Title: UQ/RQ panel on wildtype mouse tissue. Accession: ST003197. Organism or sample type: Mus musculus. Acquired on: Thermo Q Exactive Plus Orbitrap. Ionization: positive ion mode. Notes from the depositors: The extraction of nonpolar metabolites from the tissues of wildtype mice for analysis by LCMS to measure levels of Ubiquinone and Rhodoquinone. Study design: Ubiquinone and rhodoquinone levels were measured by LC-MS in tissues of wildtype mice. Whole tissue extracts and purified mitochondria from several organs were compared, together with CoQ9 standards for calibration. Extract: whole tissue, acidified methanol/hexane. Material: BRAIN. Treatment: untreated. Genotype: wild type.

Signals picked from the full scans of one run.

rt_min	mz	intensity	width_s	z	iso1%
9.71	802.017	1.6e5	2	1	63
9.71	825.459	1.6e5	1	-	-
9.71	807.012	1.2e5	1	-	-
9.71	760.299	1.1e5	2	1	59
9.71	853.968	1.0e5	1	-	-
9.71	916.941	9.6e4	1	-	-
9.72	746.572	3.9e6	3	1	45
9.72	758.605	1.4e6	3	1	51
9.72	768.553	7.8e5	3	1	49
9.72	863.506	5.2e5	3	1	70
9.72	770.574	3.5e5	3	1	48
9.72	803.480	3.2e5	3	-	-
9.72	813.676	2.6e5	1	-	-
9.72	814.527	2.6e5	3	-	-
9.72	901.512	2.5e5	3	-	-
9.72	842.481	2.2e5	2	-	-
9.72	718.544	1.7e5	3	1	40
9.72	776.026	1.5e5	3	1	59
9.72	824.463	1.5e5	2	-	-
9.72	858.992	1.2e5	1	-	-
9.72	928.774	1.1e5	3	1	67
9.72	878.489	1.1e5	1	-	-
9.72	923.501	1.0e5	2	-	-
9.72	788.017	9.9e4	3	-	-
9.72	980.373	9.6e4	3	1	90
9.72	844.994	9.2e4	1	-	-
9.72	822.589	8.8e4	1	-	-
9.72	605.548	4.1e5	3	1	47
9.72	853.490	4.0e5	3	-	-
9.72	772.592	3.5e5	3	-	-
9.72	816.540	2.4e5	4	-	-
9.72	860.449	2.2e5	3	1	61
9.72	828.537	2.0e5	1	-	-
9.72	800.037	1.8e5	3	-	-
9.72	773.585	1.8e5	2	-	-
9.72	837.969	1.8e5	3	-	-
9.72	793.982	1.8e5	2	-	-
9.72	821.932	1.6e5	2	-	-
9.72	856.981	1.2e5	1	-	-
9.72	656.565	1.0e5	3	-	-
9.72	820.431	5.3e5	3	-	-
9.72	897.479	1.7e5	3	1	82
9.72	801.029	1.5e5	3	-	-
9.72	812.491	1.3e5	2	-	-
9.72	810.019	1.2e5	2	-	-
9.72	812.020	1.1e5	1	-	-
9.72	842.977	2.4e5	3	2	83
9.72	825.467	1.5e5	1	-	-
9.72	909.485	1.3e5	3	1	86
9.72	836.964	1.1e5	3	-	-
9.72	774.039	1.0e5	2	-	-
9.72	986.420	9.2e4	2	1	87
9.73	812.603	4.6e5	4	-	-
9.73	885.485	2.4e5	2	1	68
9.73	815.526	2.3e5	3	-	-
9.73	875.488	2.2e5	4	1	73
9.73	970.363	2.2e5	2	1	66
9.73	868.468	1.9e5	3	-	-
9.73	655.563	1.8e5	3	-	-
9.73	720.555	1.5e5	3	-	-
9.73	814.020	1.5e5	0	-	-
9.73	815.020	1.3e5	3	-	-
9.73	835.476	1.3e5	2	-	-
9.73	831.494	1.1e5	1	-	-
9.73	905.455	1.1e5	2	-	-
9.73	812.028	1.1e5	3	-	-
9.73	805.032	9.7e4	2	-	-
9.73	912.462	9.4e4	1	-	-
9.73	953.412	9.1e4	1	-	-
9.73	884.988	9.1e4	1	-	-
9.73	808.015	9.0e4	2	-	-
9.73	945.439	8.8e4	1	-	-
9.73	861.468	1.5e5	1	-	-
9.73	850.990	1.4e5	2	-	-
9.73	909.500	1.3e5	2	-	-
9.73	826.480	1.3e5	1	-	-
9.73	844.987	9.9e4	1	-	-
9.73	840.981	9.0e4	1	-	-
9.73	947.569	2.8e5	2	1	72
9.73	827.504	1.6e5	1	-	-
9.73	827.013	1.3e5	1	-	-
9.73	863.998	1.2e5	3	-	-
9.73	811.020	1.0e5	1	-	-
9.73	798.023	1.0e5	3	-	-
9.73	854.485	2.7e5	3	-	-
9.73	896.471	1.7e5	3	-	-
9.73	866.986	1.4e5	2	-	-
9.73	831.470	1.4e5	1	-	-
9.73	799.036	1.0e5	2	-	-
9.73	825.998	1.0e5	2	-	-
9.73	851.976	9.8e4	1	-	-
9.73	933.454	9.5e4	2	-	-
9.73	907.476	9.0e4	1	-	-
9.73	925.452	9.0e4	1	-	-
9.73	904.485	8.8e4	1	-	-
9.73	946.577	1.5e5	2	-	-
9.73	848.981	1.4e5	2	-	-
9.73	875.984	1.3e5	1	1	72
9.73	935.432	1.2e5	2	-	-
9.73	843.983	1.2e5	3	-	-
9.73	916.446	1.2e5	5	-	-
9.73	852.982	1.1e5	2	-	-
9.73	830.496	1.1e5	1	-	-
9.73	832.993	1.1e5	2	-	-
9.73	932.472	1.1e5	2	-	-
9.73	880.980	1.1e5	2	-	-
9.73	952.410	1.0e5	2	-	-
9.73	871.992	1.0e5	2	1	76
9.73	874.994	9.8e4	2	-	-
9.73	938.420	9.4e4	2	-	-
9.73	876.974	9.4e4	1	2	148
9.73	818.997	8.9e4	1	-	-
9.74	748.559	4.9e5	1	-	-
9.74	828.989	2.1e5	3	2	130
9.74	868.478	1.9e5	1	1	81
9.74	820.010	1.5e5	2	-	-
9.74	889.492	1.3e5	2	-	-
9.74	819.483	1.3e5	1	-	-
9.74	804.031	1.3e5	3	-	-
9.74	879.979	1.1e5	2	-	-
9.74	905.481	1.1e5	1	-	-
9.74	892.982	1.1e5	1	-	-
9.74	833.992	1.0e5	3	-	-
9.74	923.470	9.1e4	1	-	-
9.74	848.459	3.3e5	3	-	-
9.74	846.462	2.6e5	3	-	-
9.74	828.501	2.3e5	1	-	-
9.74	850.483	2.3e5	3	1	84
9.74	813.516	1.9e5	1	-	-
9.74	873.484	1.6e5	3	2	62
9.74	845.480	1.5e5	2	2	80
9.74	847.980	1.4e5	1	-	-
9.74	891.486	1.4e5	2	-	-
9.74	737.582	1.3e5	18	-	-
9.74	858.970	1.3e5	1	1	66
9.74	872.478	1.2e5	2	-	-
9.74	903.488	1.2e5	1	-	-
9.74	782.033	1.2e5	3	-	-
9.74	944.463	1.1e5	2	-	-
9.74	797.003	1.1e5	3	-	-
9.74	915.445	1.1e5	2	-	-
9.74	862.983	1.1e5	1	-	-
9.74	941.455	1.1e5	1	1	73
9.74	833.981	1.0e5	1	-	-
9.74	894.966	8.9e4	1	-	-
9.74	790.541	3.8e6	17	1	54
9.74	808.585	2.1e6	10	1	48
9.74	784.584	8.8e5	10	-	-
9.74	893.463	8.4e5	2	1	65
9.74	892.465	4.2e5	3	-	-
9.74	880.506	3.9e5	3	1	70
9.74	855.482	3.1e5	2	2	65
9.74	849.473	2.5e5	3	-	-
9.74	852.495	2.3e5	3	-	-
9.74	857.958	2.1e5	2	2	85
9.74	841.983	2.0e5	2	-	-
9.74	876.481	1.8e5	2	1	77
9.74	844.498	1.7e5	2	2	67
9.74	931.468	1.5e5	2	-	-
9.74	861.480	1.5e5	1	2	63
9.74	864.997	1.5e5	2	2	162
9.74	838.976	1.4e5	1	-	-
9.74	867.989	1.3e5	2	-	-
9.74	830.986	1.3e5	3	1	73
9.74	917.445	1.3e5	2	-	-
9.74	892.970	1.0e5	1	-	-
9.74	807.011	1.0e5	1	-	-
9.74	762.595	2.2e6	17	1	21
9.74	786.607	1.7e6	17	1	49
9.74	651.534	6.0e5	13	1	47
9.74	847.459	3.3e5	3	-	-
9.74	706.539	2.9e5	18	1	41
9.74	856.475	2.3e5	2	2	79
9.74	867.466	2.1e5	2	-	-
9.74	874.490	2.1e5	5	-	-
9.74	649.520	1.8e5	10	-	-
9.74	827.517	1.8e5	1	2	73
9.74	865.985	1.8e5	2	2	129
9.74	817.558	1.6e5	4	-	-
9.74	854.984	1.6e5	2	-	-
9.74	879.486	1.6e5	2	-	-
9.74	883.479	1.5e5	1	-	-
9.74	853.972	1.4e5	1	-	-
9.74	805.991	1.3e5	3	-	-
9.74	826.511	1.3e5	1	-	-
9.74	869.977	1.2e5	2	-	-
9.74	851.988	1.1e5	1	-	-
9.74	868.982	1.1e5	1	-	-
9.74	857.421	3.4e5	3	-	-
9.74	893.963	1.1e5	2	-	-
9.74	846.987	1.1e5	1	-	-
9.74	840.991	1.0e5	2	-	-
9.74	882.989	9.0e4	2	-	-
9.75	805.577	1.0e5	2	-	-
9.76	882.513	9.2e4	5	-	-
9.76	760.809	1.1e5	5	1	44
9.77	814.687	1.9e5	40	-	-
9.78	890.625	9.4e4	1	-	-
9.78	885.534	9.4e4	2	-	-
9.78	828.517	9.8e4	1	-	-
